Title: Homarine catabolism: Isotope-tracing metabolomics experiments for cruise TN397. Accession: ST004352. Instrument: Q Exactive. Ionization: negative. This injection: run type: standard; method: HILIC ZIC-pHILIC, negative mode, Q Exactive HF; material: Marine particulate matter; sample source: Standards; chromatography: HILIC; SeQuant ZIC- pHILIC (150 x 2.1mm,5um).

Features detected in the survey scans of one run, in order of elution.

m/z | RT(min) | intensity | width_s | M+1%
219.0887 | 19.13 | 4.9e4 | 14 | -
93.0193 | 19.13 | 4.8e4 | 7 | -
143.0454 | 19.13 | 4.4e4 | 11 | -
227.0757 | 19.13 | 4.3e4 | 7 | -
116.9276 | 19.15 | 4.3e5 | 81 | -
61.0268 | 19.15 | 9.3e4 | 16 | -
122.0714 | 19.15 | 6.7e4 | 75 | -
222.9298 | 19.15 | 5.9e4 | 14 | -
170.0467 | 19.15 | 5.1e4 | 17 | -
131.0435 | 19.15 | 4.8e4 | 15 | -
119.0435 | 19.15 | 4.7e4 | 27 | -
100.9982 | 19.15 | 3.8e4 | 16 | -
123.0667 | 19.16 | 5.2e4 | 42 | -
164.0572 | 19.18 | 7.4e4 | 7 | -
61.0088 | 19.18 | 6.7e4 | 9 | -
127.0140 | 19.18 | 6.7e4 | 11 | -
156.0408 | 19.18 | 5.8e4 | 6 | -
137.0712 | 19.18 | 5.1e4 | 110 | -
124.0588 | 19.18 | 4.5e4 | 43 | -
156.9424 | 19.18 | 4.2e4 | 24 | -
181.0726 | 19.18 | 3.9e4 | 6 | -
208.9498 | 19.19 | 3.9e4 | 5 | -
61.9982 | 19.21 | 9.6e4 | 12 | -
171.1385 | 19.21 | 4.8e4 | 54 | -
243.0999 | 19.21 | 4.2e4 | 16 | -
144.0196 | 19.21 | 3.8e4 | 9 | -
239.1057 | 19.22 | 4.0e4 | 7 | -
220.0837 | 19.22 | 3.7e4 | 7 | -
68.0243 | 19.24 | 5.8e4 | 9 | -
134.0545 | 19.24 | 4.9e4 | 7 | -
215.0938 | 19.24 | 4.2e4 | 17 | -
213.0888 | 19.26 | 4.5e4 | 7 | -
122.0238 | 19.27 | 5.3e4 | 25 | -
205.1596 | 19.29 | 5.6e4 | 22 | -
167.0569 | 19.32 | 5.2e4 | 36 | -
217.0729 | 19.32 | 5.1e4 | 28 | -
125.0541 | 19.32 | 3.9e4 | 12 | -
153.0663 | 19.33 | 5.2e4 | 28 | -
168.0409 | 19.33 | 4.8e4 | 22 | -
193.9727 | 19.33 | 3.9e4 | 5 | -
112.0030 | 19.35 | 3.7e4 | 13 | -
237.0893 | 19.36 | 4.7e4 | 8 | -
256.9468 | 19.36 | 4.6e4 | 20 | -
61.0358 | 19.39 | 1.1e5 | 22 | -
229.0845 | 19.39 | 4.9e4 | 59 | -
92.0131 | 19.39 | 4.6e4 | 25 | -
218.0683 | 19.39 | 4.2e4 | 6 | -
160.0703 | 19.41 | 4.3e4 | 32 | -
110.0369 | 19.41 | 4.3e4 | 21 | -
112.9847 | 19.41 | 3.7e4 | 19 | -
114.0551 | 19.43 | 4.3e4 | 21 | -
156.9425 | 19.44 | 4.9e4 | 12 | -
96.0274 | 19.46 | 5.8e4 | 17 | -
108.0323 | 19.46 | 4.7e4 | 26 | -
135.0385 | 19.46 | 4.6e4 | 36 | -
82.0481 | 19.46 | 4.1e4 | 27 | -
78.9178 | 19.47 | 7.3e4 | 9 | -
61.0173 | 19.50 | 4.6e5 | 8 | -
147.0557 | 19.52 | 6.5e4 | 36 | -
96.0318 | 19.52 | 4.2e4 | 14 | -
134.9810 | 19.53 | 2.2e5 | 395 | -
158.0546 | 19.53 | 4.6e4 | 16 | -
127.0141 | 19.53 | 4.5e4 | 35 | -
182.0468 | 19.53 | 3.7e4 | 17 | -
66.0166 | 19.55 | 8.4e4 | 96 | -
227.0767 | 19.55 | 4.9e4 | 19 | -
215.0938 | 19.55 | 4.0e4 | 17 | -
96.0557 | 19.56 | 2.0e5 | 32 | -
170.0467 | 19.56 | 6.0e4 | 10 | -
126.0187 | 19.56 | 5.3e4 | 33 | -
207.0886 | 19.56 | 4.9e4 | 35 | -
109.0034 | 19.56 | 4.6e4 | 20 | -
214.0805 | 19.58 | 6.9e4 | 38 | -
178.0729 | 19.58 | 4.1e4 | 12 | -
139.0617 | 19.60 | 6.1e4 | 28 | -
146.0464 | 19.60 | 5.7e4 | 41 | -
82.9599 | 19.60 | 5.4e4 | 19 | -
83.0321 | 19.60 | 4.6e4 | 10 | -
93.0003 | 19.60 | 4.4e4 | 14 | -
172.0706 | 19.60 | 3.8e4 | 13 | -
114.0187 | 19.61 | 2.0e5 | 118 | -
61.0366 | 19.61 | 7.1e4 | 15 | -
80.0243 | 19.61 | 6.5e4 | 22 | -
118.0037 | 19.61 | 6.1e4 | 31 | -
219.0887 | 19.61 | 5.2e4 | 11 | -
211.0737 | 19.61 | 5.2e4 | 12 | -
93.0195 | 19.61 | 5.1e4 | 33 | -
164.0572 | 19.61 | 4.9e4 | 8 | -
192.0775 | 19.61 | 4.7e4 | 22 | -
100.9983 | 19.61 | 4.0e4 | 25 | -
146.0545 | 19.63 | 1.0e5 | 10 | -
196.0627 | 19.63 | 9.2e4 | 10 | -
95.0604 | 19.63 | 8.7e4 | 23 | -
176.0825 | 19.63 | 8.7e4 | 15 | -
153.0299 | 19.63 | 7.5e4 | 22 | -
232.0842 | 19.63 | 7.1e4 | 48 | -
165.0410 | 19.63 | 7.0e4 | 52 | -
168.0772 | 19.63 | 5.7e4 | 69 | -
61.0092 | 19.63 | 5.6e4 | 6 | -
243.1003 | 19.63 | 5.5e4 | 9 | -
226.0736 | 19.63 | 5.4e4 | 10 | -
119.0435 | 19.63 | 4.7e4 | 5 | -
194.9056 | 19.63 | 3.8e4 | 21 | -
217.0729 | 19.64 | 5.3e4 | 47 | -
222.9299 | 19.64 | 5.2e4 | 32 | -
168.0410 | 19.66 | 5.9e4 | 12 | -
190.0619 | 19.66 | 4.4e4 | 28 | -
88.0393 | 19.66 | 4.1e4 | 16 | -
218.0684 | 19.66 | 4.1e4 | 9 | -
138.0301 | 19.67 | 1.6e5 | 68 | -
241.0847 | 19.67 | 4.5e4 | 12 | -
176.0655 | 19.67 | 3.9e4 | 8 | -
61.0175 | 19.69 | 3.4e5 | 4 | -
144.0196 | 19.69 | 4.8e4 | 13 | -
263.9121 | 19.69 | 4.4e4 | 32 | -
156.0407 | 19.69 | 4.4e4 | 19 | -
119.0480 | 19.69 | 4.3e4 | 35 | -
164.9389 | 19.69 | 4.0e4 | 25 | -
167.0456 | 19.69 | 3.7e4 | 11 | -
69.0164 | 19.72 | 4.0e4 | 8 | -
61.0271 | 19.73 | 8.3e4 | 36 | -
111.9365 | 19.73 | 4.8e4 | 26 | -
192.0774 | 19.73 | 3.7e4 | 7 | -
283.2646 | 19.78 | 9.0e4 | 5 | -
61.0042 | 19.78 | 8.9e4 | 17 | -
137.9397 | 19.80 | 2.1e5 | 39 | -
61.0367 | 19.80 | 6.4e4 | 13 | -
155.0455 | 19.80 | 5.6e4 | 69 | -
109.9410 | 19.81 | 9.0e4 | 43 | -
131.0818 | 19.81 | 6.0e4 | 28 | -
243.1003 | 19.81 | 4.4e4 | 9 | -
205.1596 | 19.83 | 4.9e4 | 15 | -
199.0736 | 19.83 | 4.6e4 | 6 | -
173.1039 | 19.86 | 2.8e5 | 19 | -
112.9846 | 19.86 | 4.4e4 | 11 | -
211.0736 | 19.86 | 3.9e4 | 10 | -
185.0464 | 19.87 | 4.8e4 | 27 | -
174.9405 | 19.89 | 3.7e4 | 10 | -
61.0010 | 19.90 | 4.2e5 | 7 | -
115.0058 | 19.90 | 5.1e4 | 27 | -
158.0547 | 19.90 | 4.0e4 | 17 | -
66.0166 | 19.92 | 5.7e4 | 7 | -
112.0030 | 19.92 | 4.5e4 | 17 | -
114.0551 | 19.92 | 4.3e4 | 18 | -
61.0175 | 19.94 | 3.1e5 | 4 | -
61.0270 | 19.94 | 8.8e4 | 19 | -
167.0569 | 19.94 | 6.2e4 | 45 | -
228.0701 | 19.94 | 4.0e4 | 14 | -
61.0166 | 19.95 | 4.5e5 | 13 | -
83.0321 | 19.95 | 4.6e4 | 11 | -
238.8919 | 19.95 | 3.9e4 | 17 | -
88.0394 | 19.97 | 4.4e4 | 5 | -
68.0243 | 19.98 | 6.9e4 | 44 | -
144.0196 | 19.98 | 4.2e4 | 21 | -
61.0359 | 20.00 | 1.0e5 | 24 | -
227.0578 | 20.03 | 3.7e4 | 6 | -
117.9277 | 20.06 | 4.4e4 | 18 | -
156.0407 | 20.06 | 4.2e4 | 8 | -
82.0481 | 20.07 | 3.7e4 | 8 | -
225.0894 | 20.09 | 8.3e4 | 8 | -
219.0885 | 20.09 | 6.7e4 | 12 | -
199.0736 | 20.09 | 5.4e4 | 28 | -
170.0467 | 20.09 | 4.3e4 | 12 | -
218.0682 | 20.09 | 4.1e4 | 13 | -
61.0087 | 20.11 | 7.1e4 | 33 | -
213.0894 | 20.11 | 7.0e4 | 52 | -
80.0243 | 20.11 | 6.6e4 | 9 | -
156.9425 | 20.11 | 5.2e4 | 114 | -
240.0891 | 20.11 | 5.0e4 | 6 | -
160.0704 | 20.11 | 4.7e4 | 9 | -
227.0766 | 20.11 | 4.1e4 | 13 | -
188.0938 | 20.11 | 4.0e4 | 8 | -
205.1596 | 20.12 | 5.3e4 | 21 | -
61.0430 | 20.14 | 4.9e4 | 8 | -
135.9818 | 20.14 | 4.0e4 | 11 | -
93.0196 | 20.15 | 6.1e4 | 55 | -
153.0662 | 20.15 | 4.1e4 | 25 | -
126.0664 | 20.15 | 4.1e4 | 10 | -
213.0892 | 20.17 | 6.7e4 | 19 | -
132.0388 | 20.17 | 5.2e4 | 33 | -
126.0187 | 20.17 | 4.9e4 | 47 | -
185.0465 | 20.18 | 5.7e4 | 54 | -
118.0037 | 20.18 | 5.0e4 | 32 | -
207.0885 | 20.18 | 4.9e4 | 20 | -
119.0480 | 20.18 | 4.2e4 | 13 | -
96.0274 | 20.18 | 3.9e4 | 10 | -
131.0435 | 20.20 | 6.4e4 | 47 | -
61.0015 | 20.23 | 2.9e5 | 6 | -
157.0115 | 20.23 | 5.7e4 | 44 | -
176.0655 | 20.23 | 4.7e4 | 16 | -
61.9982 | 20.24 | 9.8e4 | 14 | -
202.0732 | 20.26 | 1.8e5 | 23 | -
61.0367 | 20.26 | 7.5e4 | 21 | -
203.0573 | 20.26 | 6.3e4 | 9 | -
88.0393 | 20.26 | 6.3e4 | 12 | -
164.0572 | 20.26 | 5.9e4 | 30 | -
137.0712 | 20.26 | 5.0e4 | 20 | -
158.0546 | 20.26 | 5.0e4 | 12 | -
164.0653 | 20.26 | 4.6e4 | 22 | -
174.0416 | 20.26 | 3.9e4 | 28 | -
